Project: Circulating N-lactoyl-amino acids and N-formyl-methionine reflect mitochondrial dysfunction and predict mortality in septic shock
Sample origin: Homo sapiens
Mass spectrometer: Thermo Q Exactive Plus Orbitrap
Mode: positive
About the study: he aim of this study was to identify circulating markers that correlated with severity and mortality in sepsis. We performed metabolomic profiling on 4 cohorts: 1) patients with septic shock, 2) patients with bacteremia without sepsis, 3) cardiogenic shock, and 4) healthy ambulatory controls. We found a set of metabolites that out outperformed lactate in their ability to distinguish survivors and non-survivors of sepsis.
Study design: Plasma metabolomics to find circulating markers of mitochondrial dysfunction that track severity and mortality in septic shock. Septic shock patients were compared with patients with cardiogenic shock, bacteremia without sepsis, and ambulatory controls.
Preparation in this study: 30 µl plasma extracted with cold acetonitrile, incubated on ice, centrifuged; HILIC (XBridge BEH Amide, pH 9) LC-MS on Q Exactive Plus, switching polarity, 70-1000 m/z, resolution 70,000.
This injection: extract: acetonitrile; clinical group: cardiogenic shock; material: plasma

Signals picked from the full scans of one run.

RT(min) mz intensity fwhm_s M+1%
3.79 488.298 1.1e5 6 29
3.79 633.255 1.1e5 6 36
3.79 124.039 1.0e5 93 -
3.79 187.096 6.0e4 7 -
3.79 231.087 6.0e4 33 -
3.79 270.133 4.1e4 7 -
3.79 510.280 4.0e4 5 -
3.79 524.371 3.9e4 15 -
3.79 297.101 3.7e4 20 -
3.79 88.058 3.0e4 39 -
3.79 290.105 2.9e4 13 -
3.81 80.049 4.3e5 41 -
3.81 299.139 3.3e5 14 18
3.81 337.142 2.3e5 16 16
3.81 285.124 1.4e5 11 -
3.81 277.208 9.1e4 6 -
3.81 408.179 8.5e4 15 -
3.81 138.066 6.9e4 75 -
3.81 189.069 5.3e4 6 -
3.81 239.106 5.2e4 12 -
3.81 364.142 4.9e4 20 -
3.81 198.081 4.9e4 16 -
3.81 229.118 4.1e4 5 -
3.81 180.086 3.5e4 12 -
3.81 346.131 3.4e4 19 -
3.81 272.795 3.4e4 14 -
3.81 112.076 3.2e4 40 -
3.81 231.134 3.1e4 5 -
3.81 275.094 2.8e4 15 -
3.84 80.948 8.2e5 16 -
3.84 100.021 5.7e5 6 -
3.84 100.112 3.9e5 14 7
3.84 266.138 2.5e5 7 -
3.84 180.102 2.2e5 9 -
3.84 304.118 1.5e5 10 24
3.84 198.862 1.1e5 16 -
3.84 274.118 8.3e4 5 -
3.84 221.092 8.2e4 12 -
3.84 382.095 8.1e4 7 36
3.84 203.081 7.9e4 11 -
3.84 343.106 7.8e4 10 29
3.84 254.824 6.5e4 16 -
3.84 156.077 5.9e4 14 -
3.84 246.847 5.4e4 15 -
3.84 105.000 5.3e4 6 -
3.84 182.081 5.1e4 36 -
3.84 312.155 5.0e4 14 -
3.84 479.230 3.7e4 14 -
3.84 234.876 3.0e4 11 -
3.84 522.355 2.8e4 19 -
3.86 165.113 7.0e5 10 9
3.86 162.055 4.6e5 5 9
3.86 82.945 3.1e5 18 -
3.86 118.065 1.1e5 7 -
3.86 244.065 7.7e4 9 -
3.86 130.930 4.7e4 15 -
3.86 302.196 4.2e4 10 -
3.86 303.620 4.0e4 9 -
3.86 251.075 3.3e4 7 -
3.88 269.088 3.0e5 8 10
3.88 96.922 2.2e5 16 -
3.88 271.074 2.0e5 6 -
3.88 298.115 1.9e5 5 20
3.88 144.065 1.9e5 8 -
3.88 128.932 1.4e5 16 -
3.88 149.082 1.4e5 95 -
3.88 166.072 1.2e5 9 -
3.88 385.108 1.0e5 4 -
3.88 222.076 8.7e4 8 -
3.88 89.035 8.6e4 20 -
3.88 343.005 8.3e4 15 -
3.88 148.097 8.3e4 5 -
3.88 360.068 8.0e4 5 -
3.88 98.919 7.3e4 18 -
3.88 206.117 6.8e4 8 -
3.88 217.097 6.3e4 5 -
3.88 188.092 5.7e4 17 -
3.88 170.081 5.4e4 11 -
3.88 314.779 5.1e4 15 -
3.88 244.850 5.0e4 14 -
3.88 258.818 4.9e4 16 -
3.88 249.021 4.6e4 6 -
3.88 611.227 4.4e4 10 -
3.88 250.988 4.2e4 16 -
3.88 716.025 4.2e4 15 -
3.88 720.019 3.7e4 21 -
3.88 139.025 3.6e4 19 -
3.88 646.415 3.5e4 5 -
3.88 178.053 3.4e4 8 -
3.88 188.888 2.9e4 10 -
3.88 304.805 2.7e4 11 -
3.90 162.058 2.6e5 8 15
3.90 290.112 2.1e5 9 34
3.90 173.128 1.7e5 14 -
3.90 579.216 1.5e5 11 27
3.90 196.865 1.0e5 16 -
3.90 448.175 9.5e4 13 42
3.90 256.820 8.1e4 15 -
3.90 345.002 6.1e4 15 -
3.90 347.102 5.2e4 6 -
3.90 291.070 5.2e4 6 -
3.90 341.008 4.6e4 15 -
3.90 589.218 4.3e4 10 -
3.90 718.022 4.2e4 16 -
3.90 186.891 4.2e4 14 -
3.90 152.057 3.7e4 5 -
3.90 186.112 3.4e4 27 -
3.90 312.782 3.2e4 16 -
3.90 339.038 2.9e4 13 -
3.92 388.113 3.4e5 6 20
3.92 134.027 2.7e5 6 -
3.92 145.032 1.5e5 8 -
3.92 88.022 1.0e5 9 -
3.92 212.082 8.5e4 6 -
3.92 430.316 7.7e4 5 -
3.92 263.103 7.6e4 6 -
3.92 287.100 7.5e4 32 -
3.92 155.045 5.3e4 6 -
3.92 237.087 4.4e4 6 -
3.92 200.859 3.4e4 14 -
3.94 578.281 5.1e4 6 -
3.94 112.896 4.8e4 18 -
3.94 219.084 3.8e4 6 -
3.94 316.776 3.2e4 15 -
3.96 243.088 1.4e5 5 -
3.96 156.954 8.0e4 5 -
3.96 368.138 7.9e4 5 -
3.96 174.998 7.8e4 17 -
3.96 138.906 7.3e4 16 -
3.96 275.106 5.7e4 20 -
3.96 140.903 5.3e4 15 -
3.96 236.998 5.2e4 17 -
3.96 208.118 4.6e4 8 -
3.96 347.961 3.8e4 9 -
3.96 129.102 3.5e4 36 -
3.96 294.957 3.5e4 6 -
3.96 172.133 3.1e4 13 -
3.96 349.958 2.8e4 10 -
3.98 162.112 1.7e5 8 -
3.98 227.052 7.3e4 5 -
3.98 183.069 4.6e4 11 -
3.98 173.165 3.5e4 6 -
3.98 217.082 3.4e4 9 -
3.98 460.114 3.4e4 6 -
3.98 216.077 2.7e4 6 -
4.01 104.992 1.5e5 16 -
4.01 146.060 1.3e5 4 -
4.01 160.133 6.0e4 8 -
4.03 307.019 2.6e5 6 -
4.03 118.065 2.6e5 4 -
4.03 176.037 1.3e5 7 -
4.03 309.016 7.9e4 5 -
4.03 366.975 6.5e4 11 -
4.03 136.048 5.8e4 20 -
4.05 244.154 2.4e5 7 -
4.05 380.255 1.1e5 23 -
4.05 355.004 9.4e4 8 -
4.05 117.113 8.1e4 33 -
4.05 200.997 5.4e4 17 -
4.07 475.132 4.9e5 6 22
4.07 265.035 3.0e5 7 -
4.07 157.076 2.8e5 7 -
4.07 431.168 2.6e5 6 -
4.07 117.057 2.4e5 7 -
4.07 701.203 2.3e5 6 38
4.07 143.072 2.3e5 4 -
4.07 338.149 1.7e5 6 -
4.07 679.221 1.7e5 5 34
4.07 403.110 1.7e5 7 -
4.07 221.092 1.6e5 6 -
4.07 115.054 1.4e5 5 -
4.07 533.091 1.1e5 7 -
4.07 373.099 1.1e5 7 -
4.07 560.306 1.0e5 5 -
4.07 158.084 9.9e4 7 -
4.07 176.128 8.0e4 10 -
4.07 744.317 7.0e4 8 -
4.07 201.065 6.9e4 6 -
4.07 360.131 6.9e4 7 -
4.07 191.081 6.6e4 9 -
4.07 173.071 6.6e4 10 -
4.07 228.232 5.0e4 16 -
4.07 759.163 4.3e4 5 -
4.07 432.180 3.2e4 38 -
4.09 409.186 7.6e5 6 21
4.09 130.065 6.1e5 8 12
4.09 80.049 4.7e5 6 -
4.09 206.095 4.5e5 7 -
4.09 170.060 4.0e5 7 -
4.09 220.108 2.5e5 34 -
4.09 189.067 1.6e5 7 -
4.09 219.076 1.5e5 7 -
4.09 142.065 1.4e5 8 -
4.09 160.076 1.1e5 7 -
4.09 74.023 1.0e5 9 -
4.09 145.076 7.9e4 9 -
4.09 156.102 7.9e4 7 -
4.09 787.602 7.0e4 15 -
4.09 174.112 6.9e4 7 -
4.09 583.254 6.4e4 17 -
